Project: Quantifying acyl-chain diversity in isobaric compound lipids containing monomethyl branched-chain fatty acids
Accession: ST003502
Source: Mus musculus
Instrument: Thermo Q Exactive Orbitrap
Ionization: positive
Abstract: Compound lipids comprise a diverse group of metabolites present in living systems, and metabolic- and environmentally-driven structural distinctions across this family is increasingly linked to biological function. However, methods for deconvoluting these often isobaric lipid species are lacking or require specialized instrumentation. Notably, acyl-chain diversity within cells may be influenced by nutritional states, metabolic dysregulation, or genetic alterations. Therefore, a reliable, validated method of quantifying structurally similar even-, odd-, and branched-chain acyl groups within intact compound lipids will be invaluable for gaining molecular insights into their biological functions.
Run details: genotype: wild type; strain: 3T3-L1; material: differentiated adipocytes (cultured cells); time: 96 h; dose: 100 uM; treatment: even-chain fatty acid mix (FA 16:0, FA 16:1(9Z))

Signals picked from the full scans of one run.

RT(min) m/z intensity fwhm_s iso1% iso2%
19.40 736.5848 4.7e5 6 60 -
19.40 820.7379 4.7e5 5 - -
19.40 904.5895 4.6e5 9 - -
19.40 796.5249 4.6e5 14 - -
19.40 848.7689 4.1e5 11 - -
19.40 824.7682 3.8e5 3 - -
19.41 450.3569 2.4e6 20 30 -
19.41 520.5083 2.0e6 6 38 8
19.41 538.5190 9.2e5 7 42 -
19.41 793.6156 7.0e5 10 25 -
19.41 264.2679 6.8e5 6 22 -
19.41 638.6072 4.9e5 6 39 -
19.41 1544.1518 3.9e5 5 35 -
19.41 1412.0078 3.8e5 4 96 53
19.42 818.6261 6.6e5 7 61 -
19.42 1438.0208 4.7e5 5 90 45
19.44 1448.0686 8.4e5 6 93 34
19.45 816.5888 3.5e6 7 51 -
19.45 549.4872 2.4e6 7 43 8
19.45 712.4881 1.7e6 7 43 -
19.45 792.6113 1.4e6 9 - -
19.45 1406.0211 1.1e6 6 104 37
19.45 1474.0824 8.6e5 6 82 39
19.45 1380.0054 8.0e5 4 91 39
19.45 773.5772 7.8e5 7 - -
19.45 1498.0809 4.9e5 6 83 74
19.45 817.6414 3.9e5 9 - -
19.47 740.5557 3.2e6 7 45 -
19.47 1430.0193 9.5e5 5 82 100
19.47 777.6099 4.0e5 8 43 -
19.47 461.3618 3.8e5 20 - -
19.48 1480.0332 4.6e5 5 112 -
19.48 1524.0968 3.8e5 7 80 52
19.50 660.4953 2.1e6 7 37 10
19.50 842.6247 1.8e6 7 57 13
19.50 575.5024 1.6e6 8 42 -
19.50 1456.0352 1.4e6 6 82 49
19.50 762.5037 1.3e6 8 50 -
19.50 599.5026 1.1e6 7 40 -
19.50 1506.0492 7.7e5 4 72 58
19.50 824.5779 4.9e5 6 52 -
19.51 738.5027 1.4e6 9 43 -
19.51 868.6399 1.1e6 7 54 16
19.51 727.5707 9.8e5 7 40 -
19.51 1482.0501 9.4e5 6 92 35
19.51 1460.0666 6.7e5 6 84 68
19.51 668.6177 5.7e5 9 56 -
19.53 603.5338 2.2e6 9 43 -
19.53 788.5193 1.1e6 7 53 -
19.53 625.5180 8.0e5 7 34 -
19.53 1478.1149 7.6e5 7 117 43
19.53 1436.0662 7.0e5 5 105 63
19.53 863.5625 4.8e5 8 - -
19.53 730.5735 4.5e5 11 54 -
19.53 1425.1363 3.9e5 3 112 -
19.54 736.5269 4.1e6 6 41 -
19.54 792.5526 3.9e6 7 46 -
19.54 1440.0998 2.2e6 4 87 45
19.54 1486.0829 9.2e5 6 96 42
19.54 778.5730 6.1e5 7 50 -
19.55 540.5344 2.8e6 7 35 -
19.55 686.5114 7.4e5 9 54 -
19.57 834.6000 2.9e6 9 50 -
19.57 1504.1306 1.2e6 8 86 53
19.57 1528.1304 1.0e6 4 86 -
19.57 830.5671 9.6e5 5 63 -
19.57 1512.0981 4.8e5 5 - -
19.58 1466.1153 3.8e6 5 98 46
19.58 887.5630 3.8e6 8 56 14
19.58 904.5899 3.1e6 7 48 14
19.58 1554.1455 1.9e6 6 88 68
19.58 1530.1456 1.4e6 9 104 -
19.58 909.5469 7.1e5 7 73 -
19.58 752.6039 4.1e5 7 - -
19.61 610.6231 1.7e6 9 46 -
19.61 596.6087 1.2e6 8 34 -
19.61 568.4934 7.7e5 8 38 -
19.61 1580.1605 4.4e5 7 102 67
19.61 1634.1265 3.9e5 3 - -
19.62 836.5431 5.1e5 26 - -
19.62 739.5734 5.0e5 8 - -
19.64 769.5531 3.8e6 10 - -
19.64 620.6443 3.9e5 9 - -
19.65 1512.1372 2.5e6 6 102 62
19.65 1462.1226 2.0e6 6 98 -
19.65 1532.1538 8.2e5 9 49 -
19.65 1488.1383 7.9e5 6 114 45
19.65 789.5601 4.3e5 9 - -
19.67 1538.1519 1.6e6 6 99 40
19.67 1542.1510 1.5e6 5 101 68
19.67 744.5440 5.5e5 14 - -
19.67 1568.1648 5.3e5 6 101 -
19.67 1558.1656 3.9e5 8 82 -
19.68 1495.0870 1.5e6 4 34 -
19.68 1564.1617 4.1e5 6 60 -
19.70 513.5364 4.0e6 7 34 8
19.70 531.5469 1.9e6 8 41 7
19.70 800.5770 8.7e5 8 56 -
19.70 1521.0999 6.9e5 4 38 -
19.70 1516.0672 3.9e5 5 99 -
19.71 692.5581 3.9e6 7 41 10
19.71 788.5559 9.7e5 9 - -
19.71 610.1832 9.0e5 8 52 38
19.72 728.5221 1.9e6 10 47 -
19.72 524.5033 1.0e6 7 32 -
19.72 818.5658 6.9e5 10 61 -
19.72 1497.0440 4.7e5 5 - -
19.72 800.5186 4.0e5 8 66 -
19.74 770.5089 2.2e6 8 49 -
19.74 818.6046 2.2e6 9 54 -
19.74 780.6123 1.7e6 8 46 -
19.74 506.4925 1.7e6 8 38 -
19.74 814.5728 6.3e5 8 63 -
19.74 826.5939 5.6e5 9 63 -
19.74 429.2396 5.3e5 5 33 -
19.74 435.3211 4.0e5 14 - -
19.75 464.3728 3.7e6 9 - -
19.75 413.2655 3.1e6 8 31 -
19.75 492.4040 2.8e6 9 34 6
19.75 450.3570 2.5e6 10 32 -
19.75 796.5258 1.1e6 8 53 -
19.75 422.3259 3.9e5 13 - -
19.77 702.5870 1.8e6 6 45 -
19.77 540.5347 5.5e5 6 49 -
19.78 536.5031 2.4e6 5 34 8
19.78 762.5261 1.9e6 13 43 -
19.78 875.5637 7.5e5 6 55 -
19.78 892.5903 6.1e5 5 - -
19.78 339.2888 4.4e5 8 - -
19.79 740.5556 3.5e6 5 35 -
19.79 743.6063 2.7e6 5 - -
19.79 656.5238 2.6e6 6 48 13
19.79 596.4880 1.9e6 7 40 -
19.79 724.5678 1.2e6 5 41 -
19.79 576.4945 1.1e6 4 36 -
19.79 686.5118 7.6e5 4 39 -
19.79 554.5136 7.2e5 5 30 -
19.79 838.5579 6.7e5 8 55 -
19.79 720.4938 6.3e5 5 - -
19.79 813.5449 4.3e5 8 - -
19.79 461.3618 4.0e5 16 - -
19.81 406.2523 3.2e6 8 32 -
19.81 816.5872 1.8e6 6 58 -
19.81 678.5057 1.7e6 5 43 -
19.81 806.6261 7.4e5 8 56 -
19.81 448.3497 7.2e5 8 - -
19.81 739.5428 6.9e5 4 - -
19.81 606.5088 6.7e5 6 - -
19.81 661.4791 6.2e5 3 - -
19.81 236.0832 5.9e5 5 - -
19.81 607.5102 5.5e5 5 - -
19.81 341.3044 4.3e5 10 - -
19.81 897.5457 4.2e5 3 - -
19.81 820.5827 4.2e5 6 - -
19.82 792.5522 3.1e6 6 58 -
19.82 790.5708 1.9e6 5 51 -
19.82 704.5557 1.7e6 4 39 -
19.82 758.5098 6.2e5 3 - -
19.82 822.7529 5.6e5 10 60 -
19.84 832.5814 3.8e6 6 41 -
19.84 788.5187 3.7e6 5 54 14
19.84 550.6279 3.6e6 7 36 12
19.84 820.6206 3.3e6 7 66 -
19.84 776.5515 2.6e6 12 - -
19.84 439.2027 2.2e6 7 - -
19.84 775.5939 1.6e6 7 - -
19.84 625.5179 1.4e6 6 39 -
19.84 369.3509 1.4e6 10 39 -
19.84 812.5449 9.7e5 8 - -
19.84 1470.0505 9.4e5 6 78 50
19.84 1532.0653 7.6e5 4 100 -
19.84 604.5375 5.8e5 8 - -
19.85 837.6153 3.6e6 8 28 -
19.85 694.4956 2.5e6 6 38 -
19.85 495.2653 1.3e6 6 - -
19.85 860.6128 1.1e6 6 58 -
19.85 764.5153 1.0e6 5 - -
19.85 764.6463 9.8e5 8 - -
19.85 696.5750 8.4e5 6 62 -
19.85 720.5137 6.8e5 5 - -
19.85 1348.8816 6.6e5 3 - -
19.85 532.5083 5.5e5 6 - -
19.85 682.5599 4.8e5 9 - -
19.85 1550.1102 4.5e5 4 - -
19.85 1497.0725 4.1e5 4 - -
19.86 383.1399 3.3e6 5 23 -
19.86 607.3902 3.2e6 5 43 14
19.86 726.5032 2.5e6 5 29 -
19.86 1325.9003 2.4e6 5 90 50
19.86 804.5885 7.9e5 4 - -
19.86 788.5953 7.7e5 5 - -
19.86 822.5387 7.7e5 4 - -
19.86 712.5276 6.4e5 7 61 -
19.86 251.0462 6.3e5 6 - -
19.86 1514.1173 5.0e5 11 - -
19.88 856.5806 1.9e6 4 54 28
19.88 714.5883 1.5e6 6 52 -
19.88 721.5075 1.2e6 7 - -
19.88 1569.1673 8.3e5 6 - -
19.88 551.3277 7.4e5 6 - -
